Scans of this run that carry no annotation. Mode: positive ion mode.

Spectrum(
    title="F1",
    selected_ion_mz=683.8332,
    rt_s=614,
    mz=[389.250, 679.463, 505.333, 117.091, 447.293, 563.378, 496.326, 267.177, 409.268, 467.310],
    intensity=[1000, 872, 826, 786, 778, 705, 667, 656, 656, 642]
)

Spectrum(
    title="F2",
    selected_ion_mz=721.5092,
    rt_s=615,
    mz=[685.439, 721.512, 663.447, 686.433, 495.268, 664.456, 439.204, 87.045, 608.394, 552.328],
    intensity=[1000, 140, 124, 94, 82, 73, 67, 55, 42, 37]
)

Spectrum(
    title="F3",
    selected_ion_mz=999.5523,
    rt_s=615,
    mz=[337.105, 338.108, 685.436, 686.436, 339.111, 687.450],
    intensity=[1000, 205, 171, 68, 40, 25]
)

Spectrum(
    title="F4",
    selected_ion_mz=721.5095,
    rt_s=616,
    mz=[685.439, 663.456, 721.512, 686.436, 495.268, 607.393, 664.459, 551.331, 383.145, 439.205],
    intensity=[1000, 167, 157, 98, 84, 84, 79, 69, 56, 47]
)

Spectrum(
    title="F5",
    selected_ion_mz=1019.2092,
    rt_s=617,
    mz=[1019.208, 1017.686, 1016.732, 1016.228, 1017.235, 853.589, 679.453, 1015.217, 1015.714, 795.543],
    intensity=[1000, 156, 132, 96, 82, 26, 25, 22, 20, 20]
)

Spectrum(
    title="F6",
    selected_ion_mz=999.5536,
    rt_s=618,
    mz=[337.104, 338.108, 685.434, 686.440, 339.108, 337.197, 999.546],
    intensity=[1000, 182, 165, 122, 23, 21, 20]
)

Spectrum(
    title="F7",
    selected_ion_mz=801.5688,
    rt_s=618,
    mz=[801.567, 447.294, 795.540, 525.351, 117.092, 583.887, 364.247, 679.468, 621.411, 737.496],
    intensity=[1000, 370, 367, 309, 252, 246, 243, 237, 235, 235]
)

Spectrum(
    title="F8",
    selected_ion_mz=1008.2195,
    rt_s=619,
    mz=[302.209, 117.089, 737.498, 447.297, 795.546, 563.378, 99.080, 175.131, 679.458, 115.074],
    intensity=[1000, 702, 637, 544, 515, 500, 462, 456, 438, 433]
)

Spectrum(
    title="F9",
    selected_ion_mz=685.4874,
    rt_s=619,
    mz=[679.462, 621.416, 117.090, 447.293, 267.177, 389.252, 505.337, 325.219, 247.829, 99.081],
    intensity=[1000, 673, 628, 585, 570, 562, 539, 505, 486, 463]
)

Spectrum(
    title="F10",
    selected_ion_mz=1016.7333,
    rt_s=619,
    mz=[1016.731, 679.458, 737.500, 621.417, 795.552, 505.331, 563.379, 853.588, 447.293, 389.247],
    intensity=[1000, 306, 259, 258, 232, 228, 210, 209, 157, 151]
)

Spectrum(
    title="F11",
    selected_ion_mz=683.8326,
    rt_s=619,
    mz=[679.459, 447.293, 621.416, 505.333, 389.250, 467.310, 438.286, 117.091, 563.373, 380.244],
    intensity=[1000, 818, 803, 737, 736, 680, 653, 599, 555, 550]
)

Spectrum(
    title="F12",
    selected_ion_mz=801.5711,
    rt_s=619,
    mz=[801.570, 795.545, 117.090, 99.080, 467.310, 737.504, 621.420, 175.133, 679.451, 389.249],
    intensity=[1000, 382, 328, 320, 318, 293, 286, 279, 274, 266]
)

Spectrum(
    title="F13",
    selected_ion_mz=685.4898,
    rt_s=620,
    mz=[679.463, 117.092, 621.418, 447.295, 438.287, 305.873, 267.178, 247.829, 563.378, 99.080],
    intensity=[1000, 743, 721, 672, 668, 624, 601, 598, 597, 559]
)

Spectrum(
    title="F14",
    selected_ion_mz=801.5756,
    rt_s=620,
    mz=[801.571, 795.557, 496.329, 687.132, 409.267, 99.080, 679.464, 563.378, 799.906, 737.510],
    intensity=[1000, 305, 216, 197, 190, 189, 182, 167, 161, 159]
)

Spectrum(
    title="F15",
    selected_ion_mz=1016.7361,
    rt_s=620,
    mz=[1016.731, 679.463, 737.501, 563.378, 795.546, 853.585, 505.333, 447.294, 621.418, 911.629],
    intensity=[1000, 324, 296, 280, 253, 241, 234, 212, 199, 176]
)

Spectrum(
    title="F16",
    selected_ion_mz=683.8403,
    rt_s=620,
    mz=[679.465, 447.295, 621.417, 563.377, 389.250, 438.288, 505.335, 467.311, 680.465, 117.091],
    intensity=[1000, 883, 822, 648, 636, 575, 563, 503, 494, 480]
)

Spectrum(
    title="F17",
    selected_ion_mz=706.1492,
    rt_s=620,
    mz=[365.137, 687.139, 706.151, 686.803, 687.469, 366.140, 704.488, 687.800, 117.089, 702.500],
    intensity=[1000, 558, 397, 350, 222, 156, 110, 94, 81, 60]
)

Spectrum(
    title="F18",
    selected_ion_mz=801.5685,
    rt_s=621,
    mz=[801.572, 795.552, 799.924, 117.092, 467.311, 554.371, 99.079, 679.456, 737.507, 799.584],
    intensity=[1000, 220, 211, 174, 162, 156, 154, 154, 146, 139]
)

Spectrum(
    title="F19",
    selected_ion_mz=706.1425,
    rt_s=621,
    mz=[365.136, 706.145, 687.140, 686.811, 687.467, 366.140, 704.478, 687.809, 703.819, 117.091],
    intensity=[1000, 569, 431, 352, 194, 193, 142, 104, 84, 83]
)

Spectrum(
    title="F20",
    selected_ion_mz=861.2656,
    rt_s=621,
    mz=[861.262, 802.891, 803.217, 803.562, 859.613, 857.682, 803.881, 858.620, 857.542, 859.286],
    intensity=[1000, 289, 222, 202, 145, 142, 102, 82, 81, 80]
)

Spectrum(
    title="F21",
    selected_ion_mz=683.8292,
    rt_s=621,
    mz=[447.292, 679.463, 505.335, 389.250, 438.285, 267.178, 563.380, 409.270, 117.090, 467.310],
    intensity=[1000, 998, 898, 851, 729, 722, 699, 679, 664, 642]
)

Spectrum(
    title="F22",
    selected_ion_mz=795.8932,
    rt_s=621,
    mz=[793.488, 447.293, 117.092, 496.331, 737.501, 496.835, 679.471, 389.254, 467.307, 247.831],
    intensity=[1000, 699, 573, 477, 393, 347, 345, 289, 287, 269]
)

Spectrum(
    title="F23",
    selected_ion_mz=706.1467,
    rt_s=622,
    mz=[365.135, 706.149, 687.135, 686.806, 366.136, 687.468, 704.485, 703.825, 704.164, 687.811],
    intensity=[1000, 846, 425, 424, 216, 191, 166, 137, 111, 83]
)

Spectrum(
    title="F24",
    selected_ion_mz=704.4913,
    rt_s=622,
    mz=[365.137, 686.802, 687.476, 366.135, 704.489, 81.030, 87.044, 686.759, 687.144, 679.456],
    intensity=[1000, 163, 147, 125, 107, 86, 83, 68, 64, 59]
)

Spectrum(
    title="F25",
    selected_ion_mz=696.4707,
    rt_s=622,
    mz=[696.468, 694.481, 115.075, 186.124, 409.271, 215.149, 693.129, 293.201, 693.591, 692.801],
    intensity=[1000, 286, 151, 144, 142, 137, 133, 124, 123, 121]
)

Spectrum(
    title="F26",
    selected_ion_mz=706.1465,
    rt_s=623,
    mz=[365.135, 706.150, 687.138, 686.803, 366.137, 687.473, 704.478, 704.139, 687.803, 87.044],
    intensity=[1000, 1000, 474, 341, 236, 230, 163, 135, 115, 99]
)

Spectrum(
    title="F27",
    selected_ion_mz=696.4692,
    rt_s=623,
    mz=[696.472, 692.793, 467.306, 693.462, 408.264, 233.172, 694.825, 87.044, 452.290, 694.467],
    intensity=[1000, 301, 189, 148, 137, 119, 119, 110, 105, 99]
)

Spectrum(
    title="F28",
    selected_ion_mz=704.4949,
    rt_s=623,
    mz=[365.136, 366.139, 687.134, 686.805, 87.043, 679.461, 81.031, 702.847, 117.089, 337.104],
    intensity=[1000, 155, 146, 129, 72, 67, 61, 54, 50, 48]
)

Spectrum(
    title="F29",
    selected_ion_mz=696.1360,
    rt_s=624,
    mz=[696.134, 692.456, 87.043, 692.793, 694.469, 445.277, 337.100, 380.248, 117.089, 467.308],
    intensity=[1000, 379, 329, 311, 204, 194, 171, 171, 169, 169]
)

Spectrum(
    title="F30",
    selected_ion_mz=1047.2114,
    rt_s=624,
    mz=[1047.209, 1044.236, 1045.235, 1044.732, 87.045, 1019.218, 969.669, 1018.710, 1043.196, 1044.645],
    intensity=[1000, 254, 242, 211, 97, 76, 66, 63, 62, 62]
)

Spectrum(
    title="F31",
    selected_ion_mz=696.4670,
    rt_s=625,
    mz=[696.467, 694.485, 694.812, 81.032, 87.044, 117.090, 258.161, 496.329, 157.118, 351.718],
    intensity=[1000, 177, 140, 125, 125, 125, 125, 111, 108, 101]
)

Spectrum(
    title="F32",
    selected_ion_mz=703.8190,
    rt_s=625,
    mz=[365.136, 366.140, 703.812, 117.091, 87.043, 679.463, 81.031, 505.340, 267.177, 273.189],
    intensity=[1000, 239, 207, 205, 170, 146, 115, 97, 96, 94]
)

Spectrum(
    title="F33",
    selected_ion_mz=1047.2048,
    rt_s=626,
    mz=[1047.208, 1045.227, 1044.727, 1044.250, 87.043, 1023.686, 1019.205, 1024.714, 1018.714, 679.463],
    intensity=[1000, 263, 173, 107, 95, 69, 63, 57, 51, 45]
)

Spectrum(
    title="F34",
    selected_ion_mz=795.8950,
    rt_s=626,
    mz=[793.488, 505.336, 117.091, 438.287, 496.331, 621.416, 99.080, 467.304, 737.503, 115.073],
    intensity=[1000, 618, 607, 458, 444, 408, 406, 406, 388, 363]
)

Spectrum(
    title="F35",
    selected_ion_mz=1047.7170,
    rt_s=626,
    mz=[1047.719, 1045.247, 1044.730, 1044.233, 1045.753, 87.044, 337.099, 969.657, 203.131, 389.252],
    intensity=[1000, 214, 208, 130, 109, 47, 34, 29, 27, 23]
)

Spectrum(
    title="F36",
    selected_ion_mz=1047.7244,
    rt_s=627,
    mz=[1047.725, 1044.726, 1045.747, 1044.232, 1045.230, 87.045, 853.585, 117.091, 1046.149, 1023.702],
    intensity=[1000, 138, 119, 117, 99, 57, 40, 38, 34, 33]
)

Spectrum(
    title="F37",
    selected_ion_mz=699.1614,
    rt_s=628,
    mz=[696.472, 696.138, 117.090, 87.045, 559.517, 696.804, 697.144, 447.293, 267.180, 438.289],
    intensity=[1000, 579, 457, 413, 299, 280, 271, 267, 247, 222]
)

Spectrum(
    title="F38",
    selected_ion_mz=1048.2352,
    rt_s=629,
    mz=[1048.233, 1046.708, 1045.246, 1044.735, 1045.751, 1046.259, 1044.233, 911.642, 87.043, 1024.204],
    intensity=[1000, 584, 140, 114, 107, 60, 43, 35, 33, 32]
)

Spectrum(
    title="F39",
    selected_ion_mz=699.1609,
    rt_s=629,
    mz=[696.473, 696.811, 696.137, 563.379, 117.092, 697.140, 505.334, 438.291, 81.032, 525.357],
    intensity=[1000, 714, 632, 453, 396, 350, 313, 311, 306, 301]
)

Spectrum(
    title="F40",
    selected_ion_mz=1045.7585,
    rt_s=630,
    mz=[1045.762, 1044.235, 117.094, 795.547, 796.540, 853.588, 679.476, 621.422, 203.133, 87.043],
    intensity=[1000, 856, 375, 362, 362, 333, 320, 267, 250, 225]
)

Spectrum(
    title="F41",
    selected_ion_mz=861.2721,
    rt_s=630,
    mz=[861.273, 803.227, 859.620, 857.686, 859.282, 803.568, 802.893, 858.682, 803.894, 804.227],
    intensity=[1000, 308, 252, 219, 206, 191, 179, 146, 93, 73]
)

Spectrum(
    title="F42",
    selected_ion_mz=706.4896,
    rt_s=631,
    mz=[706.490, 704.834, 365.137, 704.499, 621.424, 679.466, 447.299, 117.092, 704.156, 563.382],
    intensity=[1000, 71, 64, 55, 31, 30, 27, 25, 24, 23]
)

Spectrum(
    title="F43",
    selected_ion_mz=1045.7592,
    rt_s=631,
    mz=[1045.754, 795.544, 1044.234, 87.046, 737.500, 853.583, 679.464, 621.425, 175.133, 1024.704],
    intensity=[1000, 458, 386, 361, 320, 302, 293, 218, 214, 211]
)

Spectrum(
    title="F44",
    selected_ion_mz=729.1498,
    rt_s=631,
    mz=[706.490, 706.158, 685.441, 706.821, 686.442, 727.479, 707.154, 707.497, 725.829, 725.494],
    intensity=[1000, 932, 891, 576, 434, 304, 290, 190, 165, 135]
)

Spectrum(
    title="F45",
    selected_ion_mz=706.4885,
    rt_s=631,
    mz=[706.490, 704.840, 704.504, 365.138, 325.221, 117.093, 679.462, 305.873, 505.338, 215.147],
    intensity=[1000, 79, 72, 66, 32, 27, 22, 22, 21, 20]
)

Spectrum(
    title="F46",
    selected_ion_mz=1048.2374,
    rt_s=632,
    mz=[1048.237, 1046.714, 1045.760, 1045.252, 1046.268, 1044.735, 1024.197, 1044.213, 795.565, 737.512],
    intensity=[1000, 189, 152, 105, 103, 37, 26, 25, 25, 22]
)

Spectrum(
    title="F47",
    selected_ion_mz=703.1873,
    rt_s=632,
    mz=[679.465, 563.379, 365.139, 447.295, 505.338, 389.255, 467.311, 409.270, 621.426, 81.033],
    intensity=[1000, 973, 853, 731, 728, 721, 681, 670, 652, 650]
)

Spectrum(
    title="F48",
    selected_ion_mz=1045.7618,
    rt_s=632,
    mz=[1045.763, 795.548, 1044.241, 737.504, 853.589, 679.460, 563.379, 117.091, 1043.281, 87.044],
    intensity=[1000, 249, 236, 221, 214, 173, 172, 159, 128, 117]
)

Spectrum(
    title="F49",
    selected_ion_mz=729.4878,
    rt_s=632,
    mz=[706.155, 706.487, 685.441, 706.821, 686.444, 727.479, 727.986, 707.157, 726.548, 705.467],
    intensity=[1000, 972, 777, 762, 485, 467, 429, 418, 124, 122]
)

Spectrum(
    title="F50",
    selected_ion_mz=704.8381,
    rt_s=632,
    mz=[704.840, 365.137, 679.463, 505.339, 438.292, 305.875, 496.335, 117.092, 267.180, 447.292],
    intensity=[1000, 617, 363, 349, 294, 289, 281, 274, 271, 258]
)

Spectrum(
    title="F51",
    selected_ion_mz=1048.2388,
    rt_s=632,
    mz=[1048.236, 1046.711, 1045.756, 1045.250, 1046.263, 795.551, 853.592, 1044.727, 737.507, 679.465],
    intensity=[1000, 176, 116, 107, 78, 28, 26, 25, 23, 22]
)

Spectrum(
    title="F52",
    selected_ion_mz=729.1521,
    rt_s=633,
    mz=[706.492, 706.156, 685.441, 706.827, 727.481, 707.156, 686.445, 725.503, 707.495, 725.837],
    intensity=[1000, 917, 737, 570, 566, 530, 421, 275, 231, 209]
)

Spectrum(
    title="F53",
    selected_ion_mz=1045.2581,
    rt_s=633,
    mz=[1045.252, 737.508, 621.426, 911.634, 853.589, 969.684, 679.464, 680.465, 447.299, 795.543],
    intensity=[1000, 440, 299, 287, 283, 229, 207, 207, 195, 190]
)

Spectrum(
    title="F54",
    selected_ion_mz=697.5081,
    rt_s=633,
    mz=[447.299, 117.092, 175.132, 438.290, 247.830, 467.311, 496.339, 505.334, 438.790, 389.252],
    intensity=[1000, 969, 643, 636, 613, 542, 506, 459, 456, 449]
)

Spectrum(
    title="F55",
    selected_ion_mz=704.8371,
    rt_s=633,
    mz=[704.837, 365.138, 447.296, 621.422, 679.462, 438.290, 305.875, 505.338, 389.252, 563.376],
    intensity=[1000, 588, 394, 385, 374, 337, 313, 310, 293, 293]
)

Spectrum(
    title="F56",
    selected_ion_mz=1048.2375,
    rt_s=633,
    mz=[1048.236, 1046.714, 1045.758, 1045.259, 1046.257, 621.427, 737.512, 911.634, 679.464, 795.548],
    intensity=[1000, 109, 108, 80, 74, 32, 24, 24, 21, 19]
)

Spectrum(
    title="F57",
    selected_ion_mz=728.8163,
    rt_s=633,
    mz=[706.487, 706.823, 706.157, 685.438, 725.495, 707.156, 686.444, 725.157, 725.832, 687.435],
    intensity=[1000, 787, 725, 684, 527, 368, 295, 165, 142, 109]
)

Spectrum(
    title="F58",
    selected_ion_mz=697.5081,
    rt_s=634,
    mz=[447.292, 679.467, 409.271, 505.339, 438.291, 117.093, 467.315, 267.179, 99.080, 247.832],
    intensity=[1000, 848, 806, 773, 761, 753, 741, 738, 688, 673]
)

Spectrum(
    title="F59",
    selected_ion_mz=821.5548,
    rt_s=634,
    mz=[821.557, 803.235, 802.893, 803.555, 819.888, 803.892, 818.601, 258.166, 87.043, 365.139],
    intensity=[1000, 684, 365, 327, 228, 209, 179, 157, 148, 145]
)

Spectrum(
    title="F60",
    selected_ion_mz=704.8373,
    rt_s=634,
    mz=[704.836, 365.139, 679.460, 447.293, 267.179, 117.093, 186.125, 389.255, 175.134, 325.222],
    intensity=[1000, 735, 383, 379, 349, 342, 340, 335, 296, 290]
)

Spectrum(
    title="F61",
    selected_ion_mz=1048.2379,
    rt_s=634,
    mz=[1048.238, 1045.257, 1045.757, 1046.255, 1046.713, 737.509, 679.465, 563.380, 853.591, 911.629],
    intensity=[1000, 102, 84, 59, 55, 29, 28, 23, 22, 22]
)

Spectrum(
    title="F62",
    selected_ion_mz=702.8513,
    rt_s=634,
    mz=[505.338, 447.296, 409.268, 679.466, 621.423, 467.311, 496.336, 365.140, 186.127, 389.251],
    intensity=[1000, 996, 869, 863, 729, 718, 701, 628, 625, 619]
)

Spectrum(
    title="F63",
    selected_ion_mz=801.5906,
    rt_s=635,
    mz=[737.505, 679.464, 795.552, 496.336, 795.911, 525.356, 438.290, 467.312, 554.377, 505.334],
    intensity=[1000, 916, 742, 694, 522, 490, 481, 473, 467, 461]
)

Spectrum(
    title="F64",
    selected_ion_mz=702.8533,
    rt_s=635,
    mz=[679.464, 117.092, 267.181, 496.332, 505.336, 99.080, 305.874, 365.138, 247.832, 467.313],
    intensity=[1000, 832, 812, 809, 794, 750, 744, 715, 681, 662]
)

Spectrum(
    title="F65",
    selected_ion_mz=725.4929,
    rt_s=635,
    mz=[706.154, 706.493, 685.440, 706.827, 725.499, 686.441, 707.162, 467.328, 687.456, 722.537],
    intensity=[1000, 996, 638, 492, 477, 293, 277, 111, 84, 77]
)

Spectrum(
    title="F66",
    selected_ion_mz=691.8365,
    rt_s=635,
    mz=[689.446, 117.092, 108.086, 175.130, 186.125, 233.179, 505.342, 563.373, 447.293, 429.288],
    intensity=[1000, 712, 618, 427, 356, 356, 356, 356, 281, 266]
)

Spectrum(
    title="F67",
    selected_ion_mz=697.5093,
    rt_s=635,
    mz=[117.093, 409.271, 247.833, 496.331, 695.226, 389.254, 438.293, 467.808, 496.832, 81.031],
    intensity=[1000, 893, 755, 685, 626, 612, 612, 537, 510, 500]
)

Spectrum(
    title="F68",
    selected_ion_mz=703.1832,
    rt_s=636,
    mz=[365.139, 563.383, 679.461, 117.092, 247.831, 175.134, 447.295, 467.311, 305.872, 409.270],
    intensity=[1000, 975, 969, 952, 839, 816, 801, 754, 725, 703]
)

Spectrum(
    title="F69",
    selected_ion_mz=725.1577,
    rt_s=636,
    mz=[706.484, 706.158, 706.823, 685.443, 686.443, 707.160, 723.503, 87.043, 445.273, 723.189],
    intensity=[1000, 960, 526, 421, 325, 281, 192, 107, 85, 79]
)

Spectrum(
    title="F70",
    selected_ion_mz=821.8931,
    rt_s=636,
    mz=[821.896, 803.225, 802.888, 820.246, 819.908, 803.902, 87.046, 803.550, 101.072, 706.495],
    intensity=[1000, 361, 345, 339, 247, 208, 176, 123, 100, 83]
)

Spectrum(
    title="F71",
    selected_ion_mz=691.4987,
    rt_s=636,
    mz=[117.092, 99.082, 108.085, 689.445, 175.132, 87.043, 186.132, 679.459, 689.498, 137.107],
    intensity=[1000, 742, 717, 717, 647, 598, 406, 377, 340, 320]
)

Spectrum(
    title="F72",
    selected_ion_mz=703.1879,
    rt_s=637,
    mz=[679.467, 447.295, 467.312, 117.091, 621.418, 365.137, 389.251, 438.292, 247.831, 496.334],
    intensity=[1000, 985, 785, 769, 621, 612, 612, 545, 542, 542]
)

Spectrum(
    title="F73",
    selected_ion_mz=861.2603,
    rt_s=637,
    mz=[861.267, 859.617, 803.232, 859.281, 802.895, 803.896, 858.674, 803.556, 857.670, 101.097],
    intensity=[1000, 221, 136, 105, 100, 91, 76, 65, 61, 59]
)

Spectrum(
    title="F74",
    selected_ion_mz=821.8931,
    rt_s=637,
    mz=[821.893, 820.237, 803.224, 819.902, 802.888, 803.566, 87.043, 803.893, 706.163, 819.238],
    intensity=[1000, 346, 332, 241, 192, 154, 127, 90, 79, 78]
)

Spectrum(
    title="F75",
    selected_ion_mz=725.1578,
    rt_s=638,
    mz=[725.156, 706.490, 706.152, 706.825, 685.440, 723.505, 707.167, 723.175, 686.433, 87.044],
    intensity=[1000, 708, 543, 426, 411, 319, 185, 170, 125, 107]
)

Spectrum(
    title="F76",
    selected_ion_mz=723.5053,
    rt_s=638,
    mz=[685.438, 721.493, 706.158, 706.492, 723.506, 706.816, 720.753, 686.446, 720.492, 87.044],
    intensity=[1000, 851, 835, 622, 533, 444, 435, 422, 362, 308]
)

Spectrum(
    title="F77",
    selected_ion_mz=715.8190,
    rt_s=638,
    mz=[715.823, 712.496, 712.155, 554.885, 99.081, 713.586, 337.109, 714.169, 403.254, 389.255],
    intensity=[1000, 186, 180, 150, 145, 143, 125, 125, 123, 112]
)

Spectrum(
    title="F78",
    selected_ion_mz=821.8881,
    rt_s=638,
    mz=[821.895, 803.224, 819.906, 820.239, 802.889, 87.046, 706.143, 803.899, 803.557, 818.257],
    intensity=[1000, 380, 254, 239, 192, 139, 125, 114, 110, 97]
)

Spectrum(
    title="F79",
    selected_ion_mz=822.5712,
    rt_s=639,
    mz=[822.563, 803.228, 819.909, 802.898, 820.575, 803.559, 820.233, 820.912, 87.045, 706.488],
    intensity=[1000, 628, 546, 498, 476, 424, 349, 305, 232, 208]
)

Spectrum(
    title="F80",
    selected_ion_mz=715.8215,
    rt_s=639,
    mz=[715.823, 712.471, 712.150, 117.090, 714.172, 714.251, 337.111, 365.142, 175.128, 496.339],
    intensity=[1000, 145, 141, 135, 104, 97, 86, 76, 69, 62]
)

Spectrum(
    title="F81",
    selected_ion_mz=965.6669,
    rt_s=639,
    mz=[965.661, 963.164, 962.154, 961.167, 961.683, 962.658, 963.681, 568.075, 99.084, 962.241],
    intensity=[1000, 247, 201, 190, 182, 171, 155, 147, 130, 122]
)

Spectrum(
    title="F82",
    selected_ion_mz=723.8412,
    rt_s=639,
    mz=[706.145, 685.438, 706.487, 723.842, 87.044, 721.502, 720.750, 720.990, 686.440, 81.032],
    intensity=[1000, 830, 808, 640, 459, 430, 413, 404, 365, 308]
)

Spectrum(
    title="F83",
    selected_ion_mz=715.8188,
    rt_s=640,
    mz=[715.818, 712.477, 337.108, 712.148, 713.838, 553.374, 87.044, 229.143, 331.226, 186.126],
    intensity=[1000, 250, 197, 172, 167, 158, 147, 112, 111, 97]
)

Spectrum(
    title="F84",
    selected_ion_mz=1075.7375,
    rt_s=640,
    mz=[1075.733, 1073.753, 1073.252, 1048.241, 87.046, 1047.736, 1073.688, 203.129, 1046.704, 1049.264],
    intensity=[1000, 241, 170, 117, 91, 90, 76, 68, 68, 68]
)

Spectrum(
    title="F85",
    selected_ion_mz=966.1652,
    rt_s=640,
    mz=[966.152, 963.696, 942.661, 961.674, 963.179, 964.192, 921.579, 157.126, 706.483, 962.676],
    intensity=[1000, 313, 216, 187, 177, 172, 157, 147, 137, 137]
)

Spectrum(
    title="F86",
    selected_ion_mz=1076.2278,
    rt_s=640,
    mz=[1076.230, 1073.754, 1073.261, 1074.268, 1048.239, 87.047, 1047.767, 1048.760, 1053.228, 264.196],
    intensity=[1000, 230, 214, 158, 110, 73, 68, 49, 47, 38]
)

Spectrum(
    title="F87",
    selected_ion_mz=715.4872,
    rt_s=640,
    mz=[715.488, 711.820, 525.349, 712.466, 337.099, 713.829, 712.147, 186.121, 365.132, 713.541],
    intensity=[1000, 163, 151, 141, 123, 114, 95, 79, 78, 78]
)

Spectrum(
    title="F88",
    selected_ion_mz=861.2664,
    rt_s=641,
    mz=[861.267, 859.604, 803.217, 859.279, 802.887, 803.560, 853.586, 857.674, 554.372, 447.297],
    intensity=[1000, 159, 141, 91, 89, 57, 55, 52, 45, 43]
)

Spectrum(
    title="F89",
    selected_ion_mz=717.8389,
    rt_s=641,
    mz=[715.819, 715.485, 716.156, 87.045, 337.110, 437.280, 467.311, 258.159, 619.411, 679.448],
    intensity=[1000, 917, 831, 237, 210, 100, 100, 86, 77, 74]
)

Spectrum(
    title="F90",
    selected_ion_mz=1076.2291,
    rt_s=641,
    mz=[1076.233, 1074.264, 1073.758, 1073.264, 1047.737, 822.577, 157.122, 1048.242, 1049.268, 1048.740],
    intensity=[1000, 230, 216, 179, 51, 44, 41, 38, 36, 36]
)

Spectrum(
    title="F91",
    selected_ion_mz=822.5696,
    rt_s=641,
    mz=[822.567, 820.244, 820.565, 803.218, 803.551, 819.909, 820.915, 821.053, 802.887, 818.916],
    intensity=[1000, 469, 415, 348, 301, 272, 265, 165, 158, 119]
)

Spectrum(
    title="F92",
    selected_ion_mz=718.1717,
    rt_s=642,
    mz=[715.820, 716.154, 715.483, 716.487, 87.041, 117.091, 175.135, 337.105, 714.484, 273.183],
    intensity=[1000, 740, 685, 438, 192, 134, 94, 93, 89, 88]
)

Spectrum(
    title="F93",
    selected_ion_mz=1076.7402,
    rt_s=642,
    mz=[1076.742, 1074.248, 1074.764, 1073.773, 1073.258, 1073.288, 1048.228, 87.046, 1048.291, 1047.720],
    intensity=[1000, 135, 107, 93, 85, 83, 61, 61, 56, 47]
)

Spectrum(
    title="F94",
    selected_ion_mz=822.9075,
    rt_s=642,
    mz=[822.910, 820.575, 820.238, 803.225, 802.899, 819.911, 803.562, 803.890, 820.907, 87.043],
    intensity=[1000, 740, 621, 593, 519, 449, 437, 425, 402, 350]
)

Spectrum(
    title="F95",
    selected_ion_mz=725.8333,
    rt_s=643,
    mz=[725.834, 723.839, 724.182, 685.437, 723.500, 706.155, 706.484, 723.163, 87.044, 706.824],
    intensity=[1000, 168, 162, 151, 145, 131, 124, 116, 87, 72]
)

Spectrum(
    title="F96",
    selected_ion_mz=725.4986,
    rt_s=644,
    mz=[725.495, 723.170, 706.154, 723.838, 723.499, 685.439, 87.045, 706.821, 686.445, 81.031],
    intensity=[1000, 137, 131, 120, 115, 88, 78, 69, 61, 56]
)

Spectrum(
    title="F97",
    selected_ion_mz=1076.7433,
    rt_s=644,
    mz=[1076.745, 1073.751, 1074.250, 1074.765, 1073.247, 1052.721, 87.045, 1047.713, 1053.219, 1048.244],
    intensity=[1000, 184, 179, 138, 127, 70, 67, 61, 58, 57]
)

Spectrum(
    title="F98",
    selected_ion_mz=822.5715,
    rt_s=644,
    mz=[822.567, 820.576, 820.236, 803.224, 819.910, 87.044, 802.888, 803.555, 820.903, 803.895],
    intensity=[1000, 239, 230, 187, 173, 163, 133, 128, 96, 88]
)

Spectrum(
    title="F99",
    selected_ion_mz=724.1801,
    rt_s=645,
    mz=[685.436, 724.170, 720.487, 720.744, 117.091, 325.220, 87.043, 721.502, 679.463, 305.868],
    intensity=[1000, 987, 626, 536, 462, 434, 427, 395, 393, 363]
)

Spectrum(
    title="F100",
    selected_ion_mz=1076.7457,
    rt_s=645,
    mz=[1076.745, 1074.260, 1074.745, 1073.249, 1073.750, 203.127, 1047.731, 795.543, 505.340, 1048.744],
    intensity=[1000, 184, 108, 105, 94, 48, 40, 38, 36, 36]
)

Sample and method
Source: Homo sapiens
Instrument: maXis
Material: feces
Dataset: Danone fermentation study
